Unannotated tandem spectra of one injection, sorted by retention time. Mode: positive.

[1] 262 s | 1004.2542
strong (>30%): 606.7645 920.9204 943.9894
medium (5-30%): 338.3996 423.8084 527.1260 612.8667 658.7638 762.8918 774.5312 802.7463 827.3979 829.9639 832.1549 833.5444 860.9829 874.6334 883.8012 899.4199 902.5254 912.8054 914.3690 915.8917 944.9900 964.8193 975.5032 986.7145 986.9146

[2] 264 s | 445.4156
strong (>30%): 100.9886 118.9400 120.0754 157.0863 166.0531 189.1326 244.2086 247.1056 254.9007 264.1248 294.1270 299.1541 311.2215 327.9730 341.2382 342.8535 351.8045 361.9715 368.3411 383.9865 384.3409 385.3245 391.8039 411.3443 412.3185 412.3450 413.3288 430.3540

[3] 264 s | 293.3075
strong (>30%): 128.8937 160.1330 161.0609 161.1330 232.0240 250.9928 257.1898
medium (5-30%): 236.0448 243.7456 273.2234

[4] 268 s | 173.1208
strong (>30%): 125.1333 128.9930 131.0098 131.9725 132.0023 132.0823 145.0636 157.9674 158.0024 158.1125 170.1053
medium (5-30%): 171.0694

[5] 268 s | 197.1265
strong (>30%): 165.0546
medium (5-30%): 111.1138 111.8807 133.0858 137.0561 142.9864 156.9389 158.0050 158.9594 166.0575 168.9913 172.9796 177.0065 177.9926 179.9944 185.0612 195.1168
weak (<5%): 109.0597 165.0853 167.1419

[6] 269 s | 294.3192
strong (>30%): 142.1169 160.1320 180.0664 235.0462 239.0192 250.9675 251.0022 253.7204 255.9755 269.0100 275.9895 288.0137 288.0913 292.0288
medium (5-30%): 158.9593 232.9887

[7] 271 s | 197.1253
strong (>30%): 165.0547
medium (5-30%): 109.0661 137.0562 138.0587 157.9993 161.9840 166.0590 166.8362 171.1191 174.9743 195.0642 195.1309
weak (<5%): 125.9651 133.0860 135.0788 147.0307 148.1402 165.0267 165.1443 166.0968 166.9317 175.9811 181.1335 183.2039

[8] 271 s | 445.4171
strong (>30%): 165.0191 189.0397 252.9733 253.0271 265.2677 342.8391 363.0703 365.1357 399.2074 406.9085

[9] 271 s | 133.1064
strong (>30%): 97.9940 114.9639 117.0597 118.0629

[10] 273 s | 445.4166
strong (>30%): 250.1678 311.2112 323.9608 342.2351 344.8904 383.2619 386.4234 401.6599 435.9901
medium (5-30%): 137.0329 306.9194 312.2685 385.8839

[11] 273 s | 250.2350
strong (>30%): 133.0148 148.0988 191.0364 207.0959 214.9309 219.2607 229.0155

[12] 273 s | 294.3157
strong (>30%): 142.1182 160.1342 205.0537 226.9696 247.1089 251.2105 254.9454 276.7241 277.7245 285.7353 292.1583
medium (5-30%): 161.1317 263.9472 268.9813

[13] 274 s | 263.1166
strong (>30%): 192.9220 208.9180 223.0605 225.0395 232.0089 236.1030 261.1296
medium (5-30%): 217.0859

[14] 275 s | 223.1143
strong (>30%): 138.8626 179.0561 179.1386 182.9561 191.0143 200.9602 203.1804 207.0288 208.0302 209.0100 221.1946
medium (5-30%): 141.9605 171.1216 177.0278 189.1299 210.0093

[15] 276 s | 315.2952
strong (>30%): 121.1001 176.9722 258.9414 269.1802 313.2360

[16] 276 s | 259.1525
strong (>30%): 132.9872 159.0045 185.9854 188.9192 193.0076 207.0328 219.0485 238.0298 238.9516 242.9511 257.0686 257.0909 257.1643 257.2476
medium (5-30%): 217.0126

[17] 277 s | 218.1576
strong (>30%): 130.0030 158.9619 161.9754 172.0755 179.9864 180.1333 191.0088 201.1040

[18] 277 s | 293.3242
strong (>30%): 124.1161 160.1315 161.1366 211.9368 236.1427 253.0047 270.9851 273.2157 273.2399 274.2325 291.2372
medium (5-30%): 273.8289 273.8947

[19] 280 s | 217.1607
strong (>30%): 144.1307 151.0774 159.0923 195.9654 215.0853

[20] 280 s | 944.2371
strong (>30%): 496.7692 529.0231 550.7452 573.8811 594.7774 610.8928 638.7768 685.8616 727.7610 736.9088 780.1167 856.8424 859.8385 861.8233 877.9370 880.4265 887.3589 888.1594 890.2478 897.1295 908.9858 920.0204 920.8595 921.5117 921.8983 923.2943 942.0941 942.1552

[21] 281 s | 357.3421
strong (>30%): 131.0850 150.0618 155.0726 189.1654 192.9247 225.1148 227.1283 250.9361 297.9612 314.9567 317.2667 323.2090 328.2578 346.1328 353.9723 355.3137

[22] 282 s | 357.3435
strong (>30%): 136.9745 157.0760 174.0227 203.9069 279.2249 298.8891 301.9099 304.0432 305.9508 341.9294 342.2458 348.0193 352.9510 355.2760 355.3222 355.7825

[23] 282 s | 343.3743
strong (>30%): 240.2329
medium (5-30%): 164.9166 240.8158 241.2413 258.9796 276.9655 301.1256 325.0070 326.9432

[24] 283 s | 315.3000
strong (>30%): 299.0611 299.1299 313.2058
medium (5-30%): 266.1528

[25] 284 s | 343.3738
strong (>30%): 240.2302
medium (5-30%): 128.9523 168.1052 184.1798 205.0733 240.2911 241.2390 242.2318 295.1889 299.9734 300.0664 341.1717 341.2305 341.2693
weak (<5%): 239.7486 242.9539 243.0221 340.8337

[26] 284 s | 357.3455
strong (>30%): 202.8598 259.9538 299.1917 301.2221 341.3040 345.7513
medium (5-30%): 354.1816

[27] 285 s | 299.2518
strong (>30%): 88.9703 104.0669 121.9555 154.9091 185.1208 195.9765 196.2106 220.9963 234.9853 244.1185 256.2653 257.2536 260.9590 274.9065 282.2453
medium (5-30%): 296.9317 296.9934

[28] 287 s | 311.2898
strong (>30%): 235.0923 251.1254 258.8647 263.2366 309.1296 309.2022 309.2279
medium (5-30%): 291.1356

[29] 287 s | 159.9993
strong (>30%): 97.9665 100.9267 114.9596 125.9874 141.9595 144.0019 146.0781 146.9970 158.0905 158.1127
medium (5-30%): 147.0838

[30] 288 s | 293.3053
strong (>30%): 160.1302 184.9181 271.1165 273.2190
medium (5-30%): 127.0326 142.1171 161.9992 179.0696 291.1493
weak (<5%): 183.9184

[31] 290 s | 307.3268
strong (>30%): 95.0832 109.1035 117.0856 135.0990 137.1262 155.1409 157.0837 173.1710 190.1521 223.1076 223.1611 244.1375 266.1370 272.8776 299.7536 305.2035
medium (5-30%): 155.1992 190.9458 221.0942 259.8614 263.1399 270.1378 289.2445

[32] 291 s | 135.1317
strong (>30%): 133.0753
medium (5-30%): 98.1005 116.1082 121.0718 121.0886 128.8375 132.0689

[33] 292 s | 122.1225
strong (>30%): 103.9538 105.9347 105.9531 106.0658

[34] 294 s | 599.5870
strong (>30%): 311.2193 312.2252 513.2459
medium (5-30%): 128.9550 132.9875 311.3661 312.1389 315.0174 365.8589 367.1959 373.1868 435.9409 436.8802 473.9350 505.8221 508.1154 512.0161 513.8862 534.8290 543.1341 577.1711
weak (<5%): 276.2018

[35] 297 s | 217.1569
strong (>30%): 109.9760 174.9929 177.1245 178.1230 185.0994 194.0098 199.0509

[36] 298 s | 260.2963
strong (>30%): 119.0748 119.0900 132.0826 132.9851 133.0976 146.0939 147.1046 148.1113 160.1131 175.1298 199.1650 200.0533 217.0618 218.0665 219.0644 255.9887
medium (5-30%): 149.0013 257.1615

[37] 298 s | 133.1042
strong (>30%): 92.0464 98.0946 113.9614 114.1013
medium (5-30%): 121.0850

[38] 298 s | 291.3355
strong (>30%): 95.0891 160.1322 163.1485 191.1769
medium (5-30%): 95.9700 115.0408 117.0857 148.1113 156.0034 232.9254 254.1806 273.0595 273.2238 275.2073 286.0928 289.0011 289.0820 289.1256 289.2184 289.2935
weak (<5%): 188.1655

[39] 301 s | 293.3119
strong (>30%): 160.1304 213.9378 291.2006
medium (5-30%): 144.0833 161.0613 161.1362 162.0552 170.1863 253.9906 255.1175 257.9472 273.2175 275.2108 291.1633 291.2312

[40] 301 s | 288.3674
strong (>30%): 140.1013 154.0959 194.0045 241.2304 245.1087 271.2610 273.2152 286.1873 286.2950
medium (5-30%): 286.2614

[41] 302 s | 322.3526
strong (>30%): 304.7556 305.2570 313.7644
medium (5-30%): 97.0961 107.9036 107.9677 212.8595 264.0059 264.0835 277.7582 281.0307 296.7474 297.2411 300.1261 300.9850 305.7512 306.2564 314.2618 314.7735 315.0846 315.2330 316.8105

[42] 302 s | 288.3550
strong (>30%): 120.0779 195.1785 241.2366 245.0713 246.0003 249.9103 271.2839 273.2142 286.2176 286.2815

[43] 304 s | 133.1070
strong (>30%): 113.9605 114.0525 114.0996 115.9561

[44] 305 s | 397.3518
strong (>30%): 135.0051 241.1143 252.1264 259.1266 260.9598 355.2247 395.2705
medium (5-30%): 93.9556 122.9709 228.2067 241.1811 242.1027 242.1244 259.8586 285.1281 298.8831 313.1206 338.9606 363.1621 381.2788

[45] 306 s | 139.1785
strong (>30%): 97.0997 111.0975
medium (5-30%): 90.0172 97.9805 110.9403 113.9616 116.0633 121.0502 121.0786 121.9801 126.9700 128.0687

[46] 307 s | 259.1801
strong (>30%): 112.1148 145.1769 147.1011 191.1690 200.0677 219.1759 223.1051 224.1137 239.0806 241.1090 243.1101
medium (5-30%): 140.9623 195.0703 221.0267

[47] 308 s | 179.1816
strong (>30%): 97.0982 139.1473 140.1508 143.9903 145.9331 155.0038 155.9764 156.0112 160.0002 161.0642 162.0655
medium (5-30%): 135.1070 139.9625 141.8899 149.0550

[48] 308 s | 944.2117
strong (>30%): 135.0006 270.9763 271.0975 314.9968 380.9801 447.7687 474.9326 508.8748 575.8917 640.7319 653.8422 705.0201 727.9839 738.8519 748.2758 760.7307 804.4806 852.8784 860.3962 866.7049 887.8851 895.9535 897.3059 897.7469 897.7887 898.3372 903.9755 914.7271

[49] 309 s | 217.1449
strong (>30%): 134.0130 195.9411 202.0766 215.0958

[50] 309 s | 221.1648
strong (>30%): 96.9356 107.9617 162.1137 178.9955 179.1393 180.1420 180.9494 181.9839 182.9380 196.1111 201.1641 203.0706 217.1395

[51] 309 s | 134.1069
strong (>30%): 113.9616 114.9621 118.0491 121.0853 132.0634

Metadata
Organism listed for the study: Homo sapiens
MS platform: maXis
Dataset: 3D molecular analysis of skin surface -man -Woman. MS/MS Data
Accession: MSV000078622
